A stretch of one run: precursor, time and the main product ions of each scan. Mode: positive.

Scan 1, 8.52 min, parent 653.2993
large:
181.025 / 227.045 / 313.114 / 367.173 / 369.181 / 597.237 / 598.240 / 599.249 / 653.298
medium:
283.107

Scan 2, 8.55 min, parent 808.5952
large:
146.982 / 184.076
medium:
185.079 / 603.545 / 625.528 / 626.528 / 749.519 / 750.522 / 808.594
small:
125.003

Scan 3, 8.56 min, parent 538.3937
large:
397.374 / 398.379
medium:
142.027 / 155.012 / 173.022 / 184.078 / 216.063 / 366.378 / 367.379 / 399.387

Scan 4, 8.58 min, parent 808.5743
large:
146.979 / 184.071 / 808.574
medium:
603.527 / 625.508 / 626.511 / 749.503 / 750.506
small:
185.071 / 604.531

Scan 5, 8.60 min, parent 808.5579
large:
146.976 / 184.067 / 603.514 / 625.497 / 626.500 / 749.486 / 750.488 / 808.559
medium:
604.516 / 627.502

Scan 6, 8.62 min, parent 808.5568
large:
146.976 / 184.066 / 603.513 / 625.495 / 626.499 / 749.483 / 750.486 / 808.556
medium:
604.518 / 627.503

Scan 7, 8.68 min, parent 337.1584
large:
130.997 / 142.994 / 164.993 / 170.992 / 172.988 / 174.984 / 179.029 / 185.005 / 188.999 / 199.019

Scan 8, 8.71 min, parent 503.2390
large:
171.110 / 175.009 / 227.038 / 257.047 / 283.099 / 313.109 / 447.177
medium:
133.059 / 314.112 / 448.185

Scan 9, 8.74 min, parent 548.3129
large:
171.115 / 172.117 / 175.020 / 227.044 / 257.055 / 283.104 / 284.110 / 313.116 / 321.201 / 447.190

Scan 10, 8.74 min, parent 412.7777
large:
124.998 / 163.016 / 319.194 / 320.196 / 321.207 / 323.223 / 337.205 / 339.223 / 341.236
medium:
184.074

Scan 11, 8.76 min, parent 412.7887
large:
163.020 / 319.201 / 321.213 / 337.214 / 338.221 / 339.226 / 341.246
medium:
147.090 / 320.208 / 355.224

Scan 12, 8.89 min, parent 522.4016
large:
350.385 / 351.388 / 368.396
medium:
155.012 / 184.077 / 223.997 / 321.218 / 369.403 / 448.360 / 522.398

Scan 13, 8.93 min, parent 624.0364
large:
622.033
medium:
393.972 / 540.009 / 558.020
small:
413.979 / 455.989 / 475.993 / 477.992 / 541.009 / 624.035

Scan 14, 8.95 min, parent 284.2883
large:
284.287
medium:
97.065 / 119.082 / 126.969 / 155.079 / 163.107 / 164.180 / 196.920 / 215.879 / 216.883

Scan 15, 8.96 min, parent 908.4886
large:
184.069 / 283.010 / 305.973
medium:
210.113 / 306.977 / 503.321 / 603.517 / 786.571 / 838.118 / 908.481

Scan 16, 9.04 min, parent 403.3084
large:
403.308
medium:
105.948 / 119.950 / 123.961 / 171.140 / 231.033 / 236.161 / 248.254 / 307.963 / 313.201

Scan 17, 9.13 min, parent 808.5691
large:
146.978 / 184.069 / 625.505 / 749.495 / 808.570
medium:
185.072 / 603.523 / 604.528 / 626.509 / 750.499

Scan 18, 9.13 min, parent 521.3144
large:
521.313
medium:
184.067 / 185.085 / 203.177 / 362.268 / 450.949 / 519.396 / 519.453
small:
197.070 / 452.851

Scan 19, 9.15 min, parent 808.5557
large:
146.976 / 184.066 / 625.495 / 749.483 / 808.553
medium:
603.512 / 626.498 / 750.487
small:
185.070 / 604.519

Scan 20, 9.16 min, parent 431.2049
large:
184.063 / 190.996 / 431.204
medium:
109.103 / 141.017 / 154.989 / 170.993 / 231.082 / 250.036 / 297.111

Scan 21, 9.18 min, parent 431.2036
large:
431.202
medium:
98.974 / 133.055 / 141.012 / 215.023 / 269.111 / 326.312 / 340.160 / 377.897 / 429.285

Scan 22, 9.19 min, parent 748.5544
large:
184.066
medium:
121.095 / 185.066 / 204.075 / 339.274 / 361.261 / 577.501 / 605.520 / 606.532 / 748.555

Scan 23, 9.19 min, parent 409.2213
large:
184.066 / 264.259 / 337.193 / 407.236
medium:
124.034 / 124.996 / 180.948 / 185.071 / 265.263 / 319.185

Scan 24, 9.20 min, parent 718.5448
large:
184.066 / 185.069
medium:
124.994 / 327.280 / 478.311 / 507.345 / 577.502 / 578.495 / 718.546
small:
308.279

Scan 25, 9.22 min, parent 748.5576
large:
184.066
medium:
185.067 / 203.171 / 361.260 / 392.284 / 577.494 / 603.512 / 604.513 / 605.522 / 748.566

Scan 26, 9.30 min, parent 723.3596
large:
138.052 / 184.070 / 186.073 / 204.083 / 252.270 / 264.265 / 278.999 / 314.993 / 366.132 / 518.486

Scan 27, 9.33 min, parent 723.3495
large:
138.051 / 168.062 / 184.067 / 204.081 / 264.263 / 278.990 / 720.331
medium:
282.265 / 422.055 / 455.117

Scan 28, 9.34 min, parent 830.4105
large:
184.070 / 830.408
medium:
146.979 / 185.074 / 217.153 / 219.057 / 592.247 / 649.506 / 773.500 / 812.396

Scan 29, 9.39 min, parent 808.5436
large:
146.974 / 184.063 / 603.507 / 625.487 / 626.489 / 749.472 / 750.475 / 808.544
medium:
604.509 / 751.479

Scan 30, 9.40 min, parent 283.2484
large:
97.058 / 107.082 / 109.094 / 111.112 / 121.093 / 135.109 / 139.102 / 149.122 / 163.139 / 191.168

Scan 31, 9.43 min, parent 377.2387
large:
119.075 / 170.980 / 184.994 / 188.994
medium:
66.968 / 140.980 / 184.970 / 195.048 / 239.038 / 336.155

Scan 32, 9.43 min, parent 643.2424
large:
643.242
medium:
115.957 / 184.055 / 195.908 / 213.911 / 217.142 / 229.182 / 309.126 / 315.203
small:
231.923

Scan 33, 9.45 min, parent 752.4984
large:
184.057 / 203.162 / 269.202 / 361.245 / 362.250 / 392.260 / 577.468 / 613.506
medium:
121.092 / 294.288

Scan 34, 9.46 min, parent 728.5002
large:
184.058 / 337.244 / 338.251 / 339.260 / 392.257
medium:
109.089 / 307.272 / 340.264 / 351.228 / 589.499

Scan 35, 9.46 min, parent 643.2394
large:
643.240
medium:
95.089 / 121.087 / 216.944 / 219.153 / 236.921 / 242.133 / 305.064 / 388.174 / 391.128

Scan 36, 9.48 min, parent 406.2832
large:
124.984 / 184.052 / 264.239 / 360.278
medium:
48.957 / 158.975 / 170.977 / 174.972 / 265.239 / 406.282

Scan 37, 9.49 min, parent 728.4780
large:
184.053 / 337.237 / 338.240 / 339.249
medium:
265.218 / 306.237 / 340.254 / 392.246 / 587.469 / 728.470

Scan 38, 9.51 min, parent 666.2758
large:
621.226 / 622.228 / 623.232
medium:
147.095 / 189.073 / 433.094 / 565.169 / 566.163 / 621.961 / 624.216

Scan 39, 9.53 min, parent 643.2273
large:
643.228
small:
111.112 / 126.038 / 141.010 / 211.089 / 264.240 / 375.125 / 391.125 / 623.254 / 626.252

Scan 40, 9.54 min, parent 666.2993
large:
184.052 / 621.252 / 622.251
medium:
106.061 / 250.740 / 337.165 / 434.112 / 455.096 / 621.960 / 622.037

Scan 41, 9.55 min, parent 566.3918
large:
425.379 / 426.384
medium:
121.095 / 137.135 / 155.005 / 216.060 / 351.358 / 394.385 / 455.074 / 506.330

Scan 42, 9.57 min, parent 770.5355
large:
184.065 / 629.519 / 630.523
medium:
146.978 / 194.996 / 204.073 / 339.275 / 341.286 / 627.502 / 631.519

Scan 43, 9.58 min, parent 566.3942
large:
425.380 / 426.389
medium:
142.021 / 151.141 / 173.013 / 184.068 / 216.053 / 273.921 / 394.387 / 507.325

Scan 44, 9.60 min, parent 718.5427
large:
184.065
medium:
138.050 / 185.067 / 186.067 / 577.494
small:
184.032 / 300.274 / 419.237 / 600.521 / 718.538

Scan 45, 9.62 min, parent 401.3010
large:
109.087 / 117.946 / 124.988 / 147.100 / 161.117 / 184.055 / 197.117 / 383.292 / 401.300
medium:
173.121

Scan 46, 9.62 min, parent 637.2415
large:
336.990 / 393.046 / 525.128 / 581.185 / 582.188 / 637.245
medium:
239.022 / 394.049 / 469.071 / 526.133

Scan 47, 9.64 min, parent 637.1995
large:
336.967 / 393.020 / 525.091 / 581.147 / 582.150 / 637.199
medium:
147.091 / 394.023 / 469.037 / 526.096

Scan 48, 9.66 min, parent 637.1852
large:
336.959 / 393.011 / 525.079 / 581.132 / 582.134 / 637.183
medium:
147.087 / 394.013 / 469.026 / 526.082

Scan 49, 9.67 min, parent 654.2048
large:
393.009 / 525.078 / 581.129 / 582.133 / 637.182 / 638.184
medium:
336.958 / 469.026 / 526.083 / 583.137

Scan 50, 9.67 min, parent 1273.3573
large:
581.131 / 637.183 / 638.186
medium:
582.133 / 639.188
small:
393.011 / 525.078 / 583.136 / 640.193

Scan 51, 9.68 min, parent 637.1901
large:
336.961 / 393.013 / 525.083 / 581.136 / 582.138 / 637.187
medium:
147.089 / 394.015 / 469.030 / 526.085

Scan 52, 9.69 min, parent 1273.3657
large:
581.134 / 637.186 / 638.189
medium:
582.135 / 639.190
small:
393.012 / 525.081 / 526.083 / 583.139 / 640.195

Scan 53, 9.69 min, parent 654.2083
large:
393.012 / 525.082 / 581.133 / 582.137 / 637.186 / 638.190
medium:
147.088 / 336.960 / 526.086 / 639.190

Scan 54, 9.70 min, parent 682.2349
large:
336.957 / 393.012 / 526.084 / 581.133 / 582.135 / 583.138 / 637.186 / 638.189 / 639.189
medium:
525.079

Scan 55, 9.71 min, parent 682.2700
large:
393.032 / 526.111 / 581.164 / 582.168 / 583.169 / 637.217 / 638.229 / 639.223
medium:
336.974 / 469.052

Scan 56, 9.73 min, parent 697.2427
large:
659.197 / 660.201
medium:
525.105 / 581.161 / 582.165 / 637.218 / 638.224
small:
336.976 / 393.033 / 677.194

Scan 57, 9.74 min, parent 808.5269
large:
146.970 / 184.060 / 625.472 / 749.456 / 808.527
medium:
603.492 / 626.478 / 627.481 / 750.460
small:
604.493

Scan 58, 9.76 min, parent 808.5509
large:
146.974 / 184.066 / 625.490 / 749.478 / 808.550
medium:
603.510 / 604.513 / 626.495 / 627.497 / 750.481

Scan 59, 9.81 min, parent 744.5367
large:
184.067 / 603.517
medium:
146.978 / 204.078 / 264.261 / 604.521 / 605.527 / 606.529
small:
185.071 / 265.239

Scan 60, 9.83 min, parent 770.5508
large:
184.067 / 629.533
medium:
95.080 / 146.976 / 185.070 / 194.999 / 627.516 / 630.532
small:
274.086 / 341.298

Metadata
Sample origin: Homo sapiens
MS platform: maXis
Method: organic extract, maXis
Material: gastrointestinal mucosal biopsy or stool
Dataset: Human dataset
Keywords: Human, Gastrointestinal tract
